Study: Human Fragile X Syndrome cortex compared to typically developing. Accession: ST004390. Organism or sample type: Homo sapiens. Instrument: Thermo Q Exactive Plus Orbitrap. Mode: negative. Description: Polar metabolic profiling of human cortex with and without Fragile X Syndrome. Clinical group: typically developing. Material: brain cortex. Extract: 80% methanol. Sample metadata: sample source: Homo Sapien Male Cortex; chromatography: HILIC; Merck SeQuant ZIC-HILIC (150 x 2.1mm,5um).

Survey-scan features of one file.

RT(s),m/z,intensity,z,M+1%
184,147.067,1.0e5,-,-
184,186.078,9.4e4,-,-
184,146.071,9.1e4,-,-
184,175.062,8.0e4,-,-
184,198.078,7.4e4,-,-
184,144.056,7.4e4,-,-
184,172.062,6.8e4,-,-
184,122.032,6.2e4,-,-
184,173.046,5.9e4,-,-
184,146.035,4.8e4,-,-
184,265.120,4.4e4,-,-
184,183.067,4.4e4,-,-
184,135.055,4.4e4,-,-
184,108.055,4.1e4,-,-
184,145.061,3.6e4,-,-
184,156.056,3.6e4,-,-
184,230.104,3.3e4,-,-
184,135.030,3.2e4,-,-
184,206.049,3.2e4,-,-
184,83.049,3.1e4,-,-
184,214.072,3.1e4,-,-
184,164.046,3.0e4,-,-
184,239.104,3.0e4,-,-
185,170.081,2.3e5,-,-
185,162.902,1.4e5,-,-
185,148.043,1.1e5,-,-
185,164.899,1.0e5,-,-
185,194.905,7.8e4,-,-
185,212.036,3.8e4,-,-
187,174.022,3.0e4,-,-
188,610.792,4.7e4,-,-
190,145.051,2.6e5,-,-
190,213.089,5.4e4,-,-
190,225.089,4.4e4,-,-
190,119.024,4.2e4,-,-
190,166.065,3.5e4,-,-
191,130.040,1.6e5,-,-
191,131.035,1.6e5,-,-
191,118.040,1.5e5,-,-
191,125.034,8.6e4,-,-
191,183.067,4.7e4,-,-
191,133.040,4.3e4,-,-
191,160.051,4.3e4,-,-
191,611.043,4.1e4,2,55
191,210.078,3.6e4,-,-
191,611.294,3.5e4,-,-
191,161.082,3.3e4,-,-
191,212.094,3.0e4,-,-
193,118.058,1.4e5,-,-
193,116.927,9.2e4,-,-
194,116.071,2.7e5,-,-
194,201.124,2.1e5,1,12
194,186.113,6.3e4,-,-
194,100.039,3.9e4,-,-
196,151.050,1.4e5,-,-
196,116.958,3.1e4,-,-
196,919.488,3.0e4,-,-
197,293.034,3.0e5,-,-
197,221.093,9.8e4,-,-
197,172.062,4.5e4,-,-
197,152.046,3.8e4,-,-
197,126.055,3.2e4,-,-
199,176.038,1.6e5,-,-
199,146.027,1.0e5,-,-
199,135.055,2.9e4,-,-
200,114.055,1.9e5,-,-
200,258.921,5.4e4,-,-
201,198.954,5.5e4,-,-
201,113.034,3.7e4,-,-
203,93.016,3.9e4,-,-
203,294.037,3.8e4,-,-
203,144.110,3.0e4,-,-
204,87.044,2.1e5,-,-
204,172.957,1.1e5,-,-
204,150.055,8.3e4,-,-
204,96.976,5.1e4,-,-
204,210.078,4.3e4,-,-
204,158.071,3.0e4,-,-
206,132.056,3.3e5,-,-
206,174.076,6.0e4,-,-
206,202.073,4.1e4,-,-
207,124.990,1.2e5,-,-
207,96.959,4.8e4,-,-
209,709.353,4.1e4,-,-
210,114.055,2.2e5,-,-
210,100.984,3.9e4,-,-
212,121.028,2.9e5,-,-
213,143.107,2.3e5,-,-
213,231.135,2.5e5,-,-
215,114.055,2.7e5,-,-
215,87.044,2.6e5,-,-
215,115.075,2.4e5,-,-
215,708.684,1.1e5,-,-
215,138.055,3.6e4,-,-
215,124.039,3.2e4,-,-
216,88.039,3.0e5,-,-
216,116.070,2.7e5,1,7
217,167.979,3.6e4,-,-
220,151.006,4.2e4,-,-
220,292.131,3.2e4,-,-
222,114.055,3.3e5,-,-
222,115.039,9.0e4,-,-
222,114.018,5.7e4,-,-
222,204.913,3.4e4,-,-
223,121.028,2.7e5,-,-
223,90.008,2.7e5,-,-
223,91.029,2.6e5,-,-
223,131.035,2.4e5,-,-
223,171.067,2.1e5,-,-
223,121.051,2.0e5,-,-
223,148.051,2.0e5,-,-
223,157.051,2.0e5,-,-
223,134.035,1.9e5,-,-
223,133.051,1.9e5,-,-
223,92.024,1.8e5,-,-
223,136.051,1.8e5,-,-
223,105.045,1.7e5,-,-
223,163.062,1.7e5,-,-
223,159.066,1.6e5,-,-
223,150.066,1.6e5,-,-
223,147.067,1.5e5,-,-
223,122.035,1.5e5,-,-
223,107.024,1.2e5,-,-
223,146.071,1.1e5,-,-
223,162.066,1.1e5,-,-
223,144.056,1.1e5,-,-
223,149.046,1.0e5,-,-
223,172.062,1.0e5,-,-
223,175.062,9.4e4,-,-
223,198.078,8.9e4,-,-
223,189.077,8.8e4,-,-
223,110.035,8.3e4,-,-
223,177.077,8.2e4,-,-
223,154.946,8.1e4,-,-
223,93.008,8.0e4,-,-
223,225.089,7.3e4,-,-
223,160.051,7.2e4,-,-
223,202.073,7.1e4,-,-
223,216.089,6.7e4,-,-
223,116.024,6.1e4,-,-
223,161.045,6.1e4,-,-
223,108.055,6.0e4,-,-
223,146.035,5.8e4,-,-
223,96.055,5.7e4,-,-
223,210.078,5.7e4,-,-
223,119.024,5.5e4,-,-
223,135.030,5.5e4,-,-
223,135.055,5.3e4,-,-
223,134.071,5.2e4,-,-
223,133.040,5.1e4,-,-
223,212.094,5.0e4,-,-
223,190.073,4.8e4,-,-
223,158.045,4.5e4,-,-
223,200.093,4.4e4,-,-
223,191.057,4.3e4,-,-
223,123.019,4.1e4,-,-
223,165.077,3.9e4,-,-
223,183.067,3.9e4,-,-
223,156.056,3.7e4,-,-
223,228.089,3.5e4,-,-
223,122.966,3.5e4,-,-
223,166.061,3.2e4,-,-
223,164.082,3.2e4,-,-
223,127.050,3.1e4,-,-
223,230.104,3.0e4,-,-
223,232.924,3.0e4,-,-
225,133.991,2.2e5,-,-
226,103.039,2.2e5,-,-
226,255.089,9.0e4,-,-
228,191.082,2.5e5,-,-
228,213.089,5.8e4,-,-
229,114.055,2.9e5,1,7
229,177.022,1.5e5,-,-
230,227.140,1.1e5,-,-
232,121.028,2.9e5,-,-
232,80.964,9.7e4,-,-
232,142.065,8.0e4,-,-
232,227.056,4.5e4,-,-
232,610.792,4.4e4,-,-
233,251.104,7.4e4,-,-
233,192.085,3.5e4,-,-
235,245.114,3.5e4,-,-
235,611.294,3.1e4,-,-
236,83.024,2.9e5,-,-
236,114.055,2.8e5,-,-
236,145.051,2.6e5,-,-
236,116.070,2.5e5,-,-
236,143.107,2.4e5,-,-
236,91.029,2.0e5,-,-
236,120.056,1.8e5,-,-
236,121.040,1.6e5,-,-
236,157.051,1.5e5,-,-
236,118.040,1.5e5,-,-
236,134.046,1.5e5,-,-
236,131.035,1.4e5,-,-
236,148.051,1.4e5,-,-
236,171.067,1.4e5,-,-
236,130.040,1.4e5,-,-
236,92.024,1.4e5,-,-
236,121.051,1.3e5,-,-
236,105.045,1.3e5,-,-
236,134.035,1.2e5,-,-
236,133.051,1.2e5,-,-
236,163.062,1.1e5,-,-
236,150.066,1.1e5,-,-
236,122.035,1.1e5,-,-
236,123.055,1.0e5,-,-
236,136.051,9.6e4,-,-
236,147.067,8.9e4,-,-
236,186.078,8.5e4,-,-
236,82.040,8.1e4,-,-
236,125.034,7.8e4,-,-
236,144.056,7.6e4,-,-
236,110.035,7.3e4,-,-
236,162.066,7.3e4,-,-
236,175.062,7.2e4,-,-
236,146.071,6.8e4,-,-
236,160.051,6.6e4,-,-
236,124.050,6.6e4,-,-
236,186.055,6.5e4,-,-
236,198.078,5.9e4,-,-
236,189.077,5.9e4,-,-
236,172.062,5.8e4,-,-
236,177.077,5.5e4,-,-
236,210.078,5.2e4,-,-
236,138.066,4.8e4,-,-
236,213.089,4.8e4,-,-
236,202.073,4.7e4,-,-
236,190.073,4.7e4,-,-
236,119.060,4.4e4,-,-
236,161.082,4.4e4,-,-
236,119.024,4.2e4,-,-
236,134.071,4.2e4,-,-
236,108.055,4.2e4,-,-
236,111.055,4.0e4,-,-
236,96.055,4.0e4,-,-
236,184.062,4.0e4,-,-
236,99.019,3.8e4,-,-
236,152.045,3.8e4,-,-
236,183.067,3.8e4,-,-
236,200.094,3.6e4,-,-
236,84.008,3.5e4,-,-
236,164.082,3.4e4,-,-
236,164.046,3.4e4,-,-
236,209.090,3.4e4,-,-
236,135.055,3.3e4,-,-
236,165.077,3.2e4,-,-
236,97.039,3.2e4,-,-
236,228.089,3.1e4,-,-
238,188.111,6.5e4,-,-
238,146.035,5.1e4,-,-
238,216.089,4.7e4,-,-
238,166.050,3.2e4,-,-
238,135.067,2.9e4,-,-
239,115.075,2.4e5,-,-
239,151.011,5.6e4,-,-
239,112.016,3.4e4,-,-
241,203.093,3.4e4,-,-
241,155.070,3.3e4,-,-
242,121.028,2.7e5,-,-
242,204.066,2.2e5,-,-
242,131.035,1.4e5,-,-
242,246.008,1.3e5,1,10
242,133.001,3.9e4,-,-
242,203.056,3.1e4,-,-
245,88.039,3.4e5,-,-
245,132.011,2.4e5,-,-
245,267.146,1.3e5,1,18
245,234.077,1.3e5,1,23
245,162.022,9.8e4,-,-
246,128.034,2.3e5,-,-
246,87.044,1.2e5,-,-
246,110.975,3.6e4,-,-
246,222.077,3.6e4,-,-
247,611.043,3.3e4,-,-
248,136.990,2.7e5,-,-
248,148.043,3.4e4,-,-
249,115.039,1.5e5,-,-
249,237.088,3.1e4,-,-
250,278.115,4.5e4,-,-
251,135.030,9.7e4,-,-
251,105.044,7.4e4,-,-
251,250.066,4.3e4,-,-
252,168.066,1.7e5,-,-
252,238.108,6.0e4,1,22
252,188.939,3.4e4,-,-
254,90.008,2.0e5,-,-
254,131.035,1.4e5,-,-
254,187.061,1.1e5,-,-
254,255.099,1.1e5,-,-
254,207.077,6.4e4,-,-
254,213.089,4.5e4,-,-
254,128.941,3.9e4,-,-
254,160.051,3.6e4,-,-
255,218.122,9.3e4,-,-
255,151.050,7.3e4,-,-
257,88.039,3.4e5,-,-
257,174.022,9.3e4,-,-
257,165.066,3.9e4,-,-
257,202.073,3.4e4,-,-
258,258.146,3.0e5,1,16
258,207.087,1.0e5,-,-
258,91.039,3.2e4,-,-
259,121.028,2.4e5,-,-
259,96.044,7.4e4,-,-
259,249.091,3.8e4,-,-
259,392.069,3.0e4,-,-
261,155.045,9.6e4,-,-
261,288.157,3.1e4,-,-
262,189.033,2.1e5,-,-
262,221.093,1.1e5,-,-
262,173.045,5.0e4,-,-
262,227.049,4.7e4,-,-
264,128.034,1.8e5,-,-
264,87.007,1.1e5,-,-
264,122.032,3.2e4,-,-
264,267.074,3.0e4,-,-
265,110.974,2.4e5,-,-
267,148.050,1.1e5,-,-
267,236.093,8.5e4,-,-
267,281.099,7.0e4,-,-
267,400.055,6.7e4,-,-
267,138.066,4.9e4,-,-
267,213.143,3.0e4,-,-
268,134.046,3.1e5,-,-
268,130.050,2.9e5,-,-
268,213.124,6.3e4,-,-
268,250.145,3.6e4,-,-
270,121.028,2.9e5,-,-
270,128.034,2.2e5,-,-
270,131.035,1.3e5,-,-
270,137.035,1.1e5,-,-
270,240.085,7.7e4,-,-
270,172.062,4.8e4,-,-
270,94.029,3.6e4,-,-
270,184.062,3.3e4,-,-
270,228.089,3.0e4,-,-
271,73.028,1.0e5,-,-
272,130.050,3.3e5,-,-
272,437.214,1.4e5,1,18
272,322.077,1.3e5,1,13
272,195.033,6.3e4,-,-
272,218.114,3.6e4,-,-
274,123.055,8.6e4,-,-
274,220.107,6.6e4,-,-
274,95.024,4.1e4,-,-
274,194.905,4.0e4,-,-
274,108.055,2.9e4,-,-
275,109.039,2.8e5,-,-
275,91.029,1.5e5,-,-
275,148.051,1.1e5,-,-
275,160.006,5.4e4,-,-
275,251.079,4.6e4,-,-
275,99.019,3.4e4,-,-
275,154.061,3.3e4,-,-
275,185.012,3.3e4,-,-
277,139.006,5.1e4,-,-
277,166.065,3.2e4,-,-
277,112.046,3.2e4,-,-
277,174.055,3.0e4,-,-
277,228.033,3.0e4,-,-
278,113.054,1.8e5,-,-
278,133.049,1.3e5,-,-
278,188.056,1.1e5,-,-
278,321.081,3.4e4,-,-
278,155.001,3.0e4,-,-
278,84.008,2.9e4,-,-
280,146.081,1.2e5,-,-
280,113.047,5.2e4,-,-
280,236.105,4.1e4,-,-
280,355.046,4.0e4,-,-
280,98.060,3.4e4,-,-
281,164.063,7.3e4,-,-
281,168.049,4.8e4,-,-
281,470.159,3.1e4,-,-
283,462.174,3.7e5,1,21
283,120.995,3.7e4,-,-
283,120.011,3.3e4,-,-
283,155.107,3.3e4,-,-
283,709.019,3.3e4,-,-
284,386.121,7.4e4,1,16
284,231.098,7.2e4,-,-
284,274.112,5.3e4,-,-
284,180.033,3.7e4,-,-
284,420.109,3.7e4,-,-
285,174.096,5.0e4,-,-
285,235.076,3.5e4,-,-
285,143.053,3.5e4,-,-
285,274.141,3.3e4,-,-
285,144.110,3.1e4,-,-
287,84.950,2.2e5,-,-
287,91.029,1.9e5,-,-
287,131.035,1.7e5,-,-
287,105.045,1.4e5,-,-
287,186.078,1.0e5,-,-
287,122.035,6.9e4,-,-
287,124.050,6.9e4,-,-
287,140.071,6.6e4,-,-
287,146.071,6.3e4,-,-
287,216.088,6.0e4,-,-
